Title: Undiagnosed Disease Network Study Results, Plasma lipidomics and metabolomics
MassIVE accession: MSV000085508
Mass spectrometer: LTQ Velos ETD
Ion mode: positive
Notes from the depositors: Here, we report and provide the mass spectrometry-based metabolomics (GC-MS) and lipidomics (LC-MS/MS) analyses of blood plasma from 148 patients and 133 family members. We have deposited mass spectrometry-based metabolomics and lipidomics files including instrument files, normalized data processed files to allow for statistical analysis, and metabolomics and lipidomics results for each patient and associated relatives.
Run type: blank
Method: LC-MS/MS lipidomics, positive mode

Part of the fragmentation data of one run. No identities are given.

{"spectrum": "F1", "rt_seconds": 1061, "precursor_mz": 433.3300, "mz": [85.0444,99.0536,127.0335,141.0090,148.9262,275.0280,287.3096,289.0284,293.2080,307.2117,321.0091,323.0148,345.2622,374.7950,397.2781,415.3166,416.2068], "RelativeIntensity": [58,27,90,99,26,86,5,100,37,29,7,6,4,6,6,33,33]}

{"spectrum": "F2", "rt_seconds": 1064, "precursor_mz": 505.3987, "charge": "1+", "mz": [136.8177,175.0294,221.0122,231.0537,235.2173,283.3080,375.1421,391.2399,392.8564,405.1746,415.3436,417.2822,420.2103,428.3524,431.3425,443.3899,445.3362,446.4087,447.2845,451.4254,459.4227,461.4006,469.3723,470.4542,487.3253,488.3784,496.8873,497.5894], "RelativeIntensity": [5,5,6,5,5,6,7,9,5,5,10,11,11,6,7,9,33,7,29,7,9,16,7,7,100,22,72,16]}

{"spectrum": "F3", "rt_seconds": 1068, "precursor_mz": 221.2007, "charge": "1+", "mz": [99.1212,109.0800,112.9214,121.0914,125.0216,159.1052,161.1655,163.0509,165.1377,175.1812,177.2004,179.1512,193.1533,203.2106], "RelativeIntensity": [6,6,9,4,7,9,14,14,9,24,6,7,12,100]}

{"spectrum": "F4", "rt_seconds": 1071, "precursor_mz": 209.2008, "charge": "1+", "mz": [113.0364,133.1099,139.0800,149.0647,151.1358,152.1950,153.0255,163.1878,167.0502,173.1084,177.0113,181.0952,191.1019,192.1793], "RelativeIntensity": [5,5,5,44,9,6,5,5,29,6,5,6,100,12]}

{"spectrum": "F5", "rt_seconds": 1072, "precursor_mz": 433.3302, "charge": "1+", "mz": [99.0773,127.0585,141.0469,148.9694,167.0611,275.1170,289.1099,293.1972,307.1838,320.9723,323.0237,359.3152,373.1158,375.3681,415.3396,416.3227], "RelativeIntensity": [19,79,96,34,5,100,93,31,35,7,5,5,5,6,28,28]}

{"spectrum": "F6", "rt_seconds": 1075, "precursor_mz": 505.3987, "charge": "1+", "mz": [181.0696,211.0899,259.1720,267.1280,283.1561,299.1182,347.2982,375.2594,417.2627,431.3369,443.3411,445.3731,447.2634,459.4626,461.0892,464.1040,469.3167,470.3690,486.3598,487.2900,488.2468,496.9758,499.4296], "RelativeIntensity": [5,4,4,5,7,6,5,5,11,5,6,22,12,4,11,7,12,7,6,70,21,100,4]}

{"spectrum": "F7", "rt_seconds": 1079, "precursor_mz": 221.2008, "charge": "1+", "mz": [113.0475,125.0304,133.1183,137.1295,149.0449,161.0578,161.9453,163.1342,165.0771,175.1747,179.0731,193.0967,203.1524], "RelativeIntensity": [6,8,5,5,5,14,4,17,12,28,14,15,100]}

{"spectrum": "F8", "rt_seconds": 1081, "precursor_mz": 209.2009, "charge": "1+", "mz": [100.1179,109.1282,135.1584,138.9307,149.0941,151.1472,152.1595,153.1617,163.2011,167.0825,181.0670,191.1005,192.1711], "RelativeIntensity": [6,5,7,5,48,8,8,9,11,25,12,100,12]}

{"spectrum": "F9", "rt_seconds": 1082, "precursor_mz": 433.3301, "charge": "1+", "mz": [99.0104,127.0269,140.9931,148.9144,275.0498,288.3494,289.1435,293.1078,307.2461,320.9704,323.0186,373.0452,397.2704,415.2616,416.2892], "RelativeIntensity": [13,62,94,31,100,11,78,27,24,6,8,7,4,31,20]}

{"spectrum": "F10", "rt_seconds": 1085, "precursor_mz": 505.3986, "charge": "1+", "mz": [259.1623,285.1979,288.2272,299.0353,311.3170,317.2565,329.2937,331.2975,345.3267,356.9651,394.3788,411.3013,417.2782,419.2829,421.3433,428.1168,433.3530,445.4051,447.3896,458.5046,459.5020,461.2330,470.2803,474.8500,487.3741,488.3546,496.9481,499.5197], "RelativeIntensity": [6,7,6,8,8,5,5,5,12,5,5,6,9,5,10,9,5,31,15,6,13,12,12,6,100,46,90,12]}

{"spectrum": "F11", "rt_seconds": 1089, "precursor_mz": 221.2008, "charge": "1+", "mz": [113.0593,123.1592,125.0225,150.1074,161.0994,163.1177,165.1772,175.1043,177.1344,179.0448,185.2195,193.1541,203.1245,204.2441], "RelativeIntensity": [8,6,8,5,21,16,8,26,11,30,6,11,100,5]}

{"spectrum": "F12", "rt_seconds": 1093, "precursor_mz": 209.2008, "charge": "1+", "mz": [100.1380,109.1464,113.1280,121.0986,123.1305,148.9852,151.1100,152.1237,152.9918,163.0762,167.0580,181.1345,191.0472,192.1547], "RelativeIntensity": [5,5,8,8,6,42,9,12,9,16,30,5,100,8]}

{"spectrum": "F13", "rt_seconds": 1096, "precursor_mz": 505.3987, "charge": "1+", "mz": [173.0432,313.3576,327.0919,332.3666,375.3571,389.2032,391.3330,411.4370,417.2804,421.2289,437.7272,443.2601,444.5151,445.3416,446.1077,447.2977,451.4315,459.3769,461.3739,469.4449,470.3054,475.2284,477.5350,486.8331,487.4689,488.4216,496.3113,497.0755], "RelativeIntensity": [5,7,9,6,9,5,5,6,8,7,6,18,16,29,7,27,5,12,7,12,8,5,7,6,89,35,9,100]}

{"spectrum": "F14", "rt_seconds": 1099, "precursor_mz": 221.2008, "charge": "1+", "mz": [109.1485,123.0182,125.1322,135.1137,147.0522,149.0735,161.1666,163.0837,165.1125,175.1087,185.0380,193.1388,203.1227,204.1433], "RelativeIntensity": [6,9,7,7,7,5,15,10,12,19,5,4,100,4]}

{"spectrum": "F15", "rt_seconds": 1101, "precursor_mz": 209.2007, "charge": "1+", "mz": [100.0549,121.1631,135.0992,139.0133,148.9404,150.9829,152.0952,153.0779,163.1519,167.0368,177.0493,181.1339,182.2283,191.0582,192.1080], "RelativeIntensity": [7,6,6,7,40,15,12,10,11,20,9,9,18,100,11]}

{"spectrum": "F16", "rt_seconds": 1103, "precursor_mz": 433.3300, "mz": [85.0435,99.0501,127.0083,141.0110,148.8904,273.9644,275.0534,289.0481,293.1033,303.0586,307.0890,320.9500,323.0084,373.2330,375.1805,397.3078,415.2226,416.1989], "RelativeIntensity": [43,24,81,89,29,5,100,98,41,5,30,5,7,5,7,5,22,23]}

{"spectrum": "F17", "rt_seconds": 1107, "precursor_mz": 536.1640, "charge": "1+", "mz": [147.0660,149.0451,167.0557,221.0848,223.0640,225.0434,239.0953,281.0514,282.0516,299.0620,300.0623,326.9662,341.0182,344.9769,359.0289,415.0372,416.0378], "RelativeIntensity": [9,59,11,16,12,4,6,100,8,89,7,11,16,23,15,58,7]}

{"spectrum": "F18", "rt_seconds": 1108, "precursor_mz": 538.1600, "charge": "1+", "mz": [147.0655,149.0448,150.0435,151.0414,167.0553,221.0843,223.0653,225.0584,281.0510,282.0515,283.0482,299.0616,300.0619,301.0589,328.9631,341.0184,342.0179,343.0149,344.9757,345.9772,346.9736,359.0286,360.0291,361.0255,415.0354,416.0368,417.0344,505.1039], "RelativeIntensity": [14,88,11,23,14,17,15,7,80,36,89,79,34,89,13,8,7,19,13,9,28,7,5,20,13,16,100,7]}

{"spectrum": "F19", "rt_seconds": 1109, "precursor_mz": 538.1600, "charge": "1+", "mz": [281.0619,282.0378,283.0679,505.1573,521.0969], "RelativeIntensity": [11,5,13,45,100]}

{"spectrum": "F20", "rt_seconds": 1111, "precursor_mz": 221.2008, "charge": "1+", "mz": [111.1481,113.0656,121.1020,122.0161,135.0314,137.1212,150.0966,151.1318,161.0670,163.0709,164.0868,165.1860,175.1272,179.1381,192.9047,194.0699,203.0892,204.0614,206.1709], "RelativeIntensity": [5,8,14,6,8,10,12,7,22,29,7,13,24,37,5,4,100,12,6]}

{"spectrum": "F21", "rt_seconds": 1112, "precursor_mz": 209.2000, "mz": [109.1448,125.0447,135.1656,139.1577,149.0739,151.1401,153.1510,163.1193,167.1844,181.0894,191.0974,192.1681], "RelativeIntensity": [4,4,6,10,38,12,12,12,22,6,100,12]}

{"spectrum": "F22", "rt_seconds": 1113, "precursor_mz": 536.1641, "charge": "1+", "mz": [147.0656,149.0448,167.0553,221.0843,223.0636,225.0430,239.0950,281.0509,299.0616,326.9656,341.0174,344.9762,359.0284,415.0365,503.1070], "RelativeIntensity": [10,61,11,14,12,4,6,100,94,11,15,23,15,61,4]}

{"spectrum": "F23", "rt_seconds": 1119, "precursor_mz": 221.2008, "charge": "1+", "mz": [93.1028,109.0535,121.0648,125.1374,133.0715,137.1583,161.0726,163.1784,165.1093,175.0975,179.1541,185.0901,189.1333,193.1562,203.1270,204.1478], "RelativeIntensity": [5,4,8,10,4,8,31,25,5,43,24,8,8,16,100,10]}

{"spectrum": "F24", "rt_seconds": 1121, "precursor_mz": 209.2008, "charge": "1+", "mz": [100.1379,112.9852,121.1121,123.0688,135.0783,137.1443,139.1100,148.9417,151.1286,152.1287,163.0979,167.1112,176.9723,181.2064,182.1405,191.0764,192.2198], "RelativeIntensity": [4,7,8,5,4,4,9,37,6,6,5,29,7,9,21,100,11]}

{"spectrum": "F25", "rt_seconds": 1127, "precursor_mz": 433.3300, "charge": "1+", "mz": [85.0835,99.0941,127.0282,141.0471,148.9529,167.0387,275.1701,289.1718,293.1571,307.1720,321.0569,322.8926,373.1757,375.3258,415.2716,416.3262], "RelativeIntensity": [51,22,96,96,38,5,100,91,35,32,8,4,5,9,29,31]}

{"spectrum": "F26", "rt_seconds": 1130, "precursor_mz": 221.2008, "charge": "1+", "mz": [121.0908,123.0732,124.9921,133.0501,136.0455,137.0277,149.0527,151.0832,161.0746,163.1471,175.1945,176.1725,177.1382,179.0938,180.0757,193.1341,203.1342,204.1832], "RelativeIntensity": [5,14,4,6,4,4,5,7,22,6,22,5,11,25,4,14,100,10]}

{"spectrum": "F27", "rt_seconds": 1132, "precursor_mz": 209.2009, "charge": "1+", "mz": [83.0954,111.1123,121.1111,124.1240,135.1528,139.1833,149.0124,152.1514,153.0995,163.1328,167.1142,177.1792,181.1755,182.2256,191.1035,191.9386], "RelativeIntensity": [4,5,5,4,12,6,49,13,12,12,24,6,13,24,100,15]}

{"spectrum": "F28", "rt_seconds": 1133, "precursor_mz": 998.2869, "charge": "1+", "mz": [149.0445,166.1412,167.0556,183.1269,221.0842,223.0636,225.0427,226.0427,267.0005,281.0512,282.0531,285.0097,286.0096,299.0618,300.0619,341.0170,342.0186,355.0698,356.0700,359.0288,360.0293,372.1018,397.9576,415.0292,429.0879,430.0923,749.4198,850.6512], "RelativeIntensity": [23,5,5,5,8,13,18,5,14,43,12,52,17,39,15,42,21,100,58,42,22,6,5,7,8,7,7,4]}

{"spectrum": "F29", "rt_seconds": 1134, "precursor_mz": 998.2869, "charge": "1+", "mz": [149.0446,221.0849,223.0635,225.0431,266.9990,281.0509,285.0095,299.0615,341.0173,344.9777,355.0698,359.0283,415.0388,429.0891], "RelativeIntensity": [15,5,10,12,12,32,43,28,42,4,100,45,6,11]}

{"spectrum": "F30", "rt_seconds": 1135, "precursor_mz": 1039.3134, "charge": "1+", "mz": [617.4865,663.3650,691.6306,699.4324,726.4888,735.3724,810.3832,822.4574,836.6964,858.4478,929.4468,933.2896,953.5794,954.4937,957.0665,965.1034,977.8079,978.7576,981.6519,1013.0596,1020.1889,1020.9227,1021.8450,1022.9134,1025.6652,1027.1440,1029.3385,1031.1296], "RelativeIntensity": [21,24,54,19,32,31,20,22,24,21,26,21,21,39,22,21,21,27,30,45,24,100,72,21,51,26,19,37]}

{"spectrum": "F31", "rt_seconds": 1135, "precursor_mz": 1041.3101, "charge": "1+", "mz": [365.0848,422.1123,473.2081,591.4411,612.2787,613.2519,616.3292,617.6036,623.5144,656.3456,678.6951,692.6583,693.6809,745.6259,752.8771,756.0245,788.2719,805.3961,813.4476,905.2719,939.5380,947.0751,955.4076,978.0894,981.5484,1022.7580,1023.6182,1029.6947], "RelativeIntensity": [10,10,10,18,13,8,7,8,8,8,12,21,13,13,9,14,12,7,10,7,12,11,10,9,31,22,14,100]}

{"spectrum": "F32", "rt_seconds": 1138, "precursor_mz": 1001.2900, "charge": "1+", "mz": [267.1405,281.0813,282.0832,283.0961,341.0336,342.0652,343.0565,355.0925,356.1930,357.1346,358.2682,371.0662,372.1448,373.0756,429.1658,430.1728,431.1566,432.1960,446.2117,447.2750,503.1699,504.1951,505.1542,506.1846,964.8873,966.2064,983.0021,984.0209], "RelativeIntensity": [7,21,13,11,11,8,9,30,22,24,8,16,11,13,31,37,31,16,11,9,21,32,28,25,7,100,8,7]}

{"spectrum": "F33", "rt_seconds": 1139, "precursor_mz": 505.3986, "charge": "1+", "mz": [199.0936,275.1469,283.0227,317.3416,357.2007,359.1537,373.1763,385.2375,392.2437,401.2275,408.4481,417.1991,420.9617,431.3526,444.0669,445.2925,446.3532,447.4078,458.4330,459.3101,461.3229,469.2608,470.2242,477.3431,487.3251,488.2869,496.9700,497.6997], "RelativeIntensity": [5,5,7,4,5,7,6,6,5,7,4,15,4,6,5,32,5,16,6,5,6,12,7,4,79,23,100,7]}

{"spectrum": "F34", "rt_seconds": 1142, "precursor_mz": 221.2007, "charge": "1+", "mz": [109.1152,119.1362,123.1047,147.1303,149.1642,161.1293,162.1147,163.1481,175.1233,177.2208,178.2294,189.1653,203.1259,204.0999], "RelativeIntensity": [7,7,14,6,5,14,4,18,26,9,12,4,100,15]}

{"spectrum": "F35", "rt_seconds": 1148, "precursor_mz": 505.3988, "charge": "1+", "mz": [253.1322,291.2470,329.3506,333.3947,334.3256,363.3051,375.3490,391.4803,401.1538,415.4024,417.3006,420.1363,431.3781,435.5089,442.7011,445.2072,447.1600,448.3320,459.5464,460.3625,461.2522,463.3269,469.4524,470.3064,486.8990,487.5709,488.3793,497.1978], "RelativeIntensity": [4,6,7,6,4,6,7,7,5,5,9,13,10,5,10,23,20,6,7,7,11,6,8,8,18,61,23,100]}

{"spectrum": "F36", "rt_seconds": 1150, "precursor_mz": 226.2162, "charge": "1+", "mz": [98.1095,100.1133,141.0895,150.1570,155.1575,166.0602,167.0843,180.0751,184.2255,209.2277], "RelativeIntensity": [4,21,16,20,4,64,100,6,6,10]}

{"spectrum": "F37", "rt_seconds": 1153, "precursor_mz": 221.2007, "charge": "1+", "mz": [113.1440,123.1002,125.1072,133.0799,137.0587,147.1501,149.0714,159.1181,161.1499,163.1711,165.0453,175.1828,179.2160,189.0623,203.1495,204.2027], "RelativeIntensity": [5,6,4,10,6,5,5,5,28,27,5,32,5,7,100,13]}

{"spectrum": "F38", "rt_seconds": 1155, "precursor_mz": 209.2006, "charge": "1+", "mz": [100.1309,139.0818,148.9639,151.0434,152.1189,153.0535,163.0848,166.1012,167.0469,181.0480,182.1297,191.0298,192.2484], "RelativeIntensity": [5,9,39,10,11,15,16,6,24,8,36,100,8]}

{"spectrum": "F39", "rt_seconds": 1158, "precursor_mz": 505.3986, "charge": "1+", "mz": [133.0850,148.1899,154.1556,160.0433,260.9129,276.7251,336.6903,440.7144,471.9016,487.3568,496.5769], "RelativeIntensity": [100,81,99,80,96,78,93,79,83,91,92]}

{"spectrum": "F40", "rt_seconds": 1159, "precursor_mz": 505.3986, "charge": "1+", "mz": [183.0645,291.1902,295.2381,347.1982,375.2438,379.2502,415.4092,417.3172,420.1210,445.2721,447.2997,463.2438,470.3163,486.5305,487.3734,488.3513,496.9995], "RelativeIntensity": [9,5,7,4,6,4,4,6,6,20,15,7,7,4,52,22,100]}

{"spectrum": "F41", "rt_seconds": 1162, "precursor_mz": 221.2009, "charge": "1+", "mz": [109.0942,113.1063,123.1122,133.0717,135.0907,147.1927,161.1141,163.0432,165.1246,175.1797,178.1658,179.0991,185.1309,189.0933,193.1255,203.1364,204.1207], "RelativeIntensity": [8,6,7,7,7,4,13,14,10,21,6,9,7,6,12,100,12]}

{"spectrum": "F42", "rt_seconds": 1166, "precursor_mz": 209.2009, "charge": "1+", "mz": [100.0685,134.9531,138.9547,149.0313,151.0759,152.0728,153.1744,163.0267,167.0963,173.0442,177.0939,181.0787,182.1807,191.0958,192.0906], "RelativeIntensity": [10,7,7,40,11,15,9,8,32,6,6,8,25,100,10]}

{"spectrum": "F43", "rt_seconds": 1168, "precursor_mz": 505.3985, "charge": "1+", "mz": [123.0684,193.1715,235.2615,253.1322,256.9377,319.1305,333.3828,343.1190,363.2794,375.3312,378.6673,405.2301,417.3027,420.0329,421.0847,427.9962,429.3934,431.2522,444.3951,445.2745,447.2501,459.4265,460.8847,469.5277,487.3137,488.4265,496.8415,497.4792], "RelativeIntensity": [12,7,8,7,8,10,13,14,9,8,8,14,10,11,8,11,8,17,9,52,27,15,8,9,84,22,100,34]}

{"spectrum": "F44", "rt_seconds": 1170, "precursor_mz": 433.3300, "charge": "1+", "mz": [85.0947,98.9951,127.0261,141.0545,148.9650,275.0915,289.2072,293.2292,307.2195,320.9785,323.0631,373.2936,375.2303,397.2231,415.3988,416.2873], "RelativeIntensity": [48,23,73,100,33,93,63,34,30,8,4,6,5,6,28,24]}

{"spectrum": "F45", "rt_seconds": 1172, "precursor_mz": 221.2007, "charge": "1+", "mz": [109.1177,123.1063,133.0824,150.1343,151.1353,153.0541,159.0730,161.1149,164.0703,165.0164,175.1089,179.0334,185.1027,189.0405,193.1578,203.0579], "RelativeIntensity": [5,6,5,5,8,5,4,8,9,7,21,22,6,5,20,100]}

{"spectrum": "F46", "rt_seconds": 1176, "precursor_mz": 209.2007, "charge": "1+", "mz": [100.1288,113.0420,123.1566,124.1387,135.1098,149.0241,151.0776,152.1303,153.0625,163.1675,167.0188,173.1981,182.1870,191.1046,192.1426], "RelativeIntensity": [8,7,5,6,6,48,8,13,6,11,35,5,19,100,9]}

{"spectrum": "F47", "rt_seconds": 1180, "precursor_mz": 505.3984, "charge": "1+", "mz": [210.8905,213.2144,235.1261,283.0566,329.3595,343.1637,348.9508,365.2327,387.0363,392.8734,417.2725,420.1764,429.3888,431.3340,443.3281,445.2212,446.3606,447.3860,449.4350,459.3748,461.2462,463.2809,469.5550,487.4295,488.2960,494.0562,496.2571,497.0443], "RelativeIntensity": [6,4,5,4,4,5,5,5,7,6,8,6,4,7,4,25,5,17,4,5,10,6,7,63,32,4,23,100]}

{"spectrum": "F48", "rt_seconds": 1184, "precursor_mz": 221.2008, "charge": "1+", "mz": [109.0598,111.1038,113.0774,121.1140,137.1074,151.1057,159.1710,161.0656,162.0986,163.1236,165.0144,175.0369,177.2176,179.0940,193.0875,203.1607,204.1317], "RelativeIntensity": [6,8,7,5,6,8,13,11,8,15,7,26,8,8,24,100,12]}

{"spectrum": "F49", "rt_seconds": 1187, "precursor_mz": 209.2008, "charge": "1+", "mz": [100.1273,109.1133,113.0758,121.0626,139.1520,149.0260,149.8688,152.1681,153.0975,163.0946,167.0384,173.1845,181.1124,182.1396,191.0782,192.0749], "RelativeIntensity": [5,7,6,9,8,44,5,11,11,5,41,4,5,22,100,6]}

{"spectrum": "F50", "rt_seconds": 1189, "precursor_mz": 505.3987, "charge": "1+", "mz": [184.0096,216.2048,306.3705,368.8076,378.1339,414.0291,418.3043,463.4653], "RelativeIntensity": [82,74,71,72,79,83,100,78]}

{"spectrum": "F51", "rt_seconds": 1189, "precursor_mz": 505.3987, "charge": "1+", "mz": [123.0744,277.2032,281.3166,311.3508,313.3463,319.3505,329.3126,331.3452,370.7935,373.3978,417.2837,420.2696,421.2537,428.4939,444.2058,445.3594,447.3953,459.4982,460.4391,461.2491,462.2093,469.5429,470.4597,486.8298,487.4918,488.4518,496.9075,497.5677], "RelativeIntensity": [6,5,6,9,6,8,7,6,8,5,12,18,9,13,7,30,22,8,12,13,7,10,11,9,99,32,100,30]}
